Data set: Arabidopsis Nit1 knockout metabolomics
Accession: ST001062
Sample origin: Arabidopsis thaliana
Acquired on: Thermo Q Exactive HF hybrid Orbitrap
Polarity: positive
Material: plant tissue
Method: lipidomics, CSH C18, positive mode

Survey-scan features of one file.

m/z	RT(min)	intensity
277.911	12.66	5.1e5
129.102	12.67	8.0e5
156.113	12.67	2.0e6
323.197	12.67	1.1e6
236.072	12.68	3.5e6
208.891	12.68	3.9e5
413.267	12.69	3.8e6
206.894	12.69	5.8e5
342.869	12.69	5.1e5
410.857	12.69	5.1e5
579.294	12.69	3.7e5
216.923	12.70	3.0e6
247.167	12.70	2.7e6
156.113	12.70	2.2e6
420.886	12.70	1.2e6
352.898	12.70	1.1e6
218.920	12.70	1.0e6
129.102	12.70	8.5e5
284.911	12.70	4.4e5
478.845	12.70	4.1e5
124.087	12.70	3.7e5
546.832	12.70	3.4e5
422.882	12.70	3.4e5
362.927	12.70	2.8e6
317.115	12.70	2.6e6
430.915	12.70	2.5e6
498.902	12.70	1.5e6
294.940	12.70	1.3e6
158.964	12.70	1.1e6
488.873	12.70	9.8e5
429.241	12.70	7.4e5
556.861	12.70	6.9e5
252.046	12.70	6.7e5
178.095	12.70	6.6e5
242.926	12.70	4.7e5
354.895	12.70	4.6e5
490.870	12.70	3.4e5
540.890	12.70	3.3e5
242.121	12.71	2.2e6
258.098	12.71	1.8e6
